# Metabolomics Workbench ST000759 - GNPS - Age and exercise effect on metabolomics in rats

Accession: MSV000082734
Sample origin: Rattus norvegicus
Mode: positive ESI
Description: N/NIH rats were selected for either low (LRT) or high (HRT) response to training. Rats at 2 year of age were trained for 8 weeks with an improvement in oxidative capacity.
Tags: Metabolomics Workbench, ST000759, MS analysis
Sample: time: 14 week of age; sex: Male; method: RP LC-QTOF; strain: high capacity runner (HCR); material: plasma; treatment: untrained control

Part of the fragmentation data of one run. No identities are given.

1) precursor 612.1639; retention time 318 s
m/z 207.0333 15, 223.0613 24, 267.0044 4, 281.0500 92, 297.0851 69, 299.0585 14, 355.0672 100, 371.1066 10, 373.0705 5, 373.0912 9, 487.0538 7, 595.1224 28, 595.3486 14, 612.1619 79

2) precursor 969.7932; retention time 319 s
m/z 175.1306 5, 233.1727 5, 657.4780 76, 952.7370 5, 952.7638 24, 969.7877 100

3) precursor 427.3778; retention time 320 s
m/z 88.1130 100, 121.0994 6, 131.0871 6, 139.1119 13, 179.0031 6, 185.1182 90, 203.1259 4, 297.2404 17, 315.2531 13, 427.3745 84

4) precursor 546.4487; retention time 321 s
m/z 83.0906 11, 100.1122 69, 388.3543 35, 426.3123 6, 487.2831 11, 529.3511 5, 529.3624 8, 546.4499 100

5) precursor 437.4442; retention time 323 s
m/z 59.0573 4, 88.1131 38, 102.1282 5, 113.1367 4, 149.0221 78, 149.0448 5, 150.0253 28, 167.0324 7, 168.0388 8, 256.9632 10, 279.1541 10, 280.1581 7, 350.3373 6, 391.2834 11, 392.2871 100, 419.3553 5, 419.3654 6, 420.3043 10, 437.4427 38

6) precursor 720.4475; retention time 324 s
m/z 100.1129 9, 184.0718 13, 391.2726 5, 415.1777 4, 621.3464 100, 660.2872 6

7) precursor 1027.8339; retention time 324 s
m/z 175.1316 3, 233.1730 4, 291.2137 5, 715.5189 72, 1010.7977 27, 1027.8334 100

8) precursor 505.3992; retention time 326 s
m/z 59.0624 39, 165.0952 2, 470.3693 3, 503.8321 2, 505.4004 100

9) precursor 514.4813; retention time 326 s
m/z 88.1127 75, 100.1157 6, 212.2399 10, 329.2118 4, 436.3875 8, 453.3616 4, 453.3917 4, 454.3599 5, 454.3937 35, 497.3946 3, 514.4815 100

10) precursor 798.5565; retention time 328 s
m/z 149.0228 12, 167.0329 4, 184.0722 8, 279.1596 6, 391.2807 75, 798.5623 100

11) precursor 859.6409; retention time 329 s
m/z 413.2652 100, 469.3285 24, 469.3636 9

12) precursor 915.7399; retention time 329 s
m/z 469.3307 100, 469.3631 72

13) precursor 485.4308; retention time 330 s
m/z 59.0631 33, 88.1134 3, 425.3070 2, 452.3712 6, 467.2904 3, 467.3484 15, 485.4341 100

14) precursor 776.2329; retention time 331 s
m/z 207.0334 1, 223.0622 5, 266.9980 5, 281.0511 12, 297.0816 4, 341.0177 10, 355.0685 30, 371.1000 33, 389.1134 2, 415.0396 3, 429.0856 16, 445.1205 17, 503.1032 12, 519.1302 3, 593.4551 17, 717.4456 14, 741.1874 12, 776.2302 100

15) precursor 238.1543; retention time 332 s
m/z 84.0822 48, 87.0393 9, 88.1134 37, 95.0257 9, 112.0498 36, 126.0695 24, 127.0917 10, 137.0331 29, 154.0965 19, 154.1289 11, 155.0834 15, 165.1288 22, 178.1267 12, 179.0830 12, 179.1519 16, 193.1601 21, 196.1050 44, 196.1388 39, 196.1541 25, 221.1465 23, 221.1591 45, 238.1582 100

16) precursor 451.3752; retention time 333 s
m/z 59.0637 39, 60.0672 12, 60.0854 10, 85.1029 10, 88.1162 15, 102.1274 18, 151.0754 20, 165.0898 33, 177.0872 21, 219.1346 8, 229.1602 10, 233.1582 15, 251.1631 15, 265.1816 9, 279.1986 9, 335.2590 19, 352.3576 100, 368.1991 8, 373.3137 18, 391.3255 33, 392.2821 24, 409.3231 45

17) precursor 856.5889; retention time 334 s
m/z 184.0729 40, 185.0755 6, 186.0763 5, 392.2870 4, 577.5165 25, 578.5247 34, 579.5261 100, 673.4478 5, 754.5225 4, 755.5380 68, 769.5496 6, 769.5712 5, 838.5836 5, 839.5396 7, 839.5757 8

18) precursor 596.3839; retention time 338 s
m/z 88.1148 3, 327.0765 6, 383.1307 3, 383.1537 4, 439.2045 30, 495.2679 26, 551.3251 44, 596.3845 100

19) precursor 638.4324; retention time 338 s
m/z 88.1131 24, 453.1230 2, 509.1828 6, 565.2485 5, 621.3082 28, 638.4323 100

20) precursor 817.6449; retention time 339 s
m/z 184.0727 12, 730.5354 100, 817.6424 6

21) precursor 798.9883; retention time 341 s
m/z 113.1328 5, 149.0226 22, 167.0328 8, 184.0732 7, 261.1444 6, 279.1569 12, 391.2835 100

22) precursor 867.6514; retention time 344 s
m/z 184.0733 10, 780.5526 100, 809.5816 9, 867.6443 13

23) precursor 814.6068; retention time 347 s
m/z 184.0734 13, 756.5535 100, 814.6023 21

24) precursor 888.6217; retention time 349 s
m/z 184.0728 9, 627.5330 4, 628.5352 23, 830.5674 100, 888.6141 33

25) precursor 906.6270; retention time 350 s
m/z 627.5342 20, 628.5380 29, 629.5406 100, 889.5697 24

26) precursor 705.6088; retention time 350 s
m/z 184.0735 100, 185.0765 36, 186.0781 15, 687.5720 5

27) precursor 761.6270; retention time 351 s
m/z 184.0732 22, 703.5741 100

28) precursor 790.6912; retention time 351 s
m/z 184.0736 47, 585.4929 7, 607.4679 99, 649.5059 5, 703.5750 64, 731.4643 100, 756.5582 15, 757.5555 10, 778.5307 5, 780.5494 9, 781.5555 8, 782.5748 9, 783.5702 10

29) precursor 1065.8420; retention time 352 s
m/z 184.0703 26, 542.4792 22, 542.5006 23, 675.4182 28, 675.4695 12, 703.5654 69, 703.5908 61, 725.5516 100, 725.5984 13, 766.5389 10, 779.5379 13, 792.5409 7, 803.5256 13, 805.5393 13, 828.5247 10, 828.5440 21, 1065.8376 66

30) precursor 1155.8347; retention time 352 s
m/z 502.3091 2, 542.4825 3, 621.4640 2, 666.4744 5, 667.4855 3, 668.4959 2, 703.5695 8, 725.5565 32, 726.5590 15, 727.5612 3, 778.5376 2, 779.5294 2, 802.5264 4, 803.5148 3, 804.5546 13, 806.5652 7, 807.5706 2, 828.5456 11, 829.5455 2, 829.5722 3, 1124.8202 4, 1155.8207 100

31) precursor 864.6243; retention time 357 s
m/z 184.0730 10, 804.5447 4, 806.5671 100

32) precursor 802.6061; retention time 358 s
m/z 184.0732 17, 219.1743 23, 220.1773 10, 619.4697 47, 743.4633 54, 744.5532 100, 785.5290 6

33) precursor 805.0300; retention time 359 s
m/z 146.9817 10, 184.0716 5, 465.2386 4, 599.5026 19, 621.4864 100, 622.4888 14, 745.4771 99, 746.4814 18

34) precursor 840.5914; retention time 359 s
m/z 184.0729 12, 782.5687 47, 840.5897 100

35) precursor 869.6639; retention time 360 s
m/z 184.0731 10, 782.5698 100, 869.6722 12

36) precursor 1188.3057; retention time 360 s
m/z 645.4765 8, 707.4600 9, 739.5664 16, 745.4819 9, 751.5713 13, 752.5785 7, 766.4891 9, 766.5359 78, 767.5370 12, 769.4704 14, 789.5409 9, 791.5469 8, 804.5500 86, 805.5530 23, 805.5977 7, 806.5889 11, 816.5581 20, 817.5506 12, 828.5601 100, 829.5556 23, 830.5617 7, 1167.3403 8

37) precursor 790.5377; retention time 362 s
m/z 184.0730 6, 369.3504 9, 404.3887 4, 607.4681 9, 649.5323 1, 731.4590 11, 732.5507 22, 752.5751 1, 790.5482 100

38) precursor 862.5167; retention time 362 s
m/z 159.0713 3, 184.0744 2, 362.1762 3, 408.2126 4, 553.3412 6, 606.2899 2, 621.4879 3, 628.5361 10, 679.4979 2, 721.4632 2, 745.4799 8, 771.5245 3, 780.5380 7, 802.5776 2, 803.4683 3, 803.4943 12, 804.5512 23, 809.6209 3, 831.5309 5, 845.4738 3, 845.5465 24, 862.5217 100

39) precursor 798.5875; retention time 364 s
m/z 149.0220 9, 167.0350 3, 184.0733 20, 185.0773 2, 391.2837 47, 739.4912 2, 740.5510 7, 798.5956 100

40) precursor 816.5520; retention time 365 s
m/z 184.0719 47, 633.4831 9, 757.4756 6, 758.5668 84, 804.5452 9, 804.5717 5, 806.5691 40, 807.5703 100, 808.5723 98, 809.5775 39

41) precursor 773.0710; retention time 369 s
m/z 184.0739 52, 550.3264 5, 556.5059 13, 645.4869 21, 680.4951 30, 717.5887 94, 739.5717 100, 740.5800 12, 758.5615 5, 769.4752 20, 773.0668 34

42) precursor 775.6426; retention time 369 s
m/z 184.0733 24, 717.5901 100, 775.6425 19

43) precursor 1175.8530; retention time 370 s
m/z 184.0723 16, 717.5942 16, 739.5665 71, 740.5812 28, 741.5873 14, 758.5692 14, 759.5830 23, 780.5532 9, 782.5361 19, 782.5695 71, 783.5722 56, 783.6005 12, 784.5741 100, 785.5759 45, 804.5373 26, 805.5524 27, 806.5691 21, 807.5708 38, 808.5836 13, 809.5801 10, 828.5523 17, 1127.8379 18

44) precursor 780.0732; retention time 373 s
m/z 184.0726 41, 185.0765 5, 597.4833 8, 721.4771 9, 758.5676 63, 759.5720 100, 760.5746 47

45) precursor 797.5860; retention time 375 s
m/z 162.9558 2, 184.0734 16, 185.0764 2, 478.3310 1, 502.3232 1, 580.5361 3, 581.5510 2, 614.4654 1, 737.4503 2, 738.4532 22, 797.5826 100

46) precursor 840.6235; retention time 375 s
m/z 184.0732 12, 782.5691 100, 840.6193 28

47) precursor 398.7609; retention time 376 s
m/z 295.1954 9, 319.1942 100, 398.7608 31

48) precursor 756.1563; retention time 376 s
m/z 184.0733 100, 185.0746 7, 575.5042 9

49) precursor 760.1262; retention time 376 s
m/z 124.9997 5, 184.0730 100, 185.0762 20

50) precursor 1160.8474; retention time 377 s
m/z 184.0743 5, 721.4779 3, 758.5692 49, 759.5722 22, 780.5511 63, 781.5514 38, 782.5657 27, 783.5745 12, 804.5477 31, 805.5510 16, 1160.8359 100

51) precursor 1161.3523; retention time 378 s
m/z 184.0727 9, 721.4824 4, 722.4814 3, 758.5671 61, 759.5696 21, 760.5662 4, 780.5507 53, 781.5521 34, 782.5659 55, 783.5768 13, 784.5737 9, 804.5491 19, 805.5573 19, 806.5664 21, 1161.3423 100

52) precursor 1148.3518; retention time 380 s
m/z 184.0726 7, 721.4775 6, 758.5724 76, 759.5751 10, 780.5515 100, 781.5491 5, 1148.3419 69

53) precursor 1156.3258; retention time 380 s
m/z 184.0724 2, 575.4984 1, 720.5467 2, 746.5809 2, 758.5675 12, 759.5727 12, 760.5786 12, 761.5620 2, 761.5876 3, 769.5754 1, 777.5238 1, 777.5520 2, 782.5774 1, 784.5618 1, 784.5989 1, 796.4954 1, 796.5720 1, 806.5873 1, 808.5726 1, 831.5804 1, 1076.7577 2, 1156.3270 100

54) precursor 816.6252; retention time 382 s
m/z 184.0735 13, 758.5695 100, 816.6192 28

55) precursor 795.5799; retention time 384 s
m/z 184.0728 15, 579.5330 100, 623.5025 5, 626.5229 5, 747.4855 9, 778.5577 16, 784.5809 49, 795.5732 85

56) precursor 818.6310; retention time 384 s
m/z 184.0733 27, 635.5026 9, 759.4970 11, 759.5677 16, 760.5734 100, 784.5803 10, 785.5922 6, 806.5652 21

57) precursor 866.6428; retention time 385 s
m/z 184.0730 10, 808.5856 100, 866.6349 30

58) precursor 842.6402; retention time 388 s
m/z 184.0733 11, 783.4892 5, 784.5825 100

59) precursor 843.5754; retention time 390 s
m/z 184.0731 10, 784.5823 8, 785.5865 100

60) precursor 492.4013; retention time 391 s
m/z 100.1131 6, 101.1168 6, 102.1293 100, 149.0227 5, 251.0511 6, 307.1141 11, 363.1735 23, 391.2843 8, 419.2346 11, 475.2987 27, 492.4027 63

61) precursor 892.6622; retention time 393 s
m/z 184.0737 8, 809.5930 5, 834.6011 100, 892.6533 24

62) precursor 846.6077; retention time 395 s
m/z 184.0732 11, 397.3829 1, 518.3254 1, 663.5228 1, 758.5773 2, 759.5743 14, 764.5583 1, 773.5988 1, 786.4761 1, 787.4683 5, 787.5420 1, 788.5809 1, 788.6112 1, 846.5967 100

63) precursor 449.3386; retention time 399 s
m/z 59.0628 69, 350.3331 3, 449.3380 100
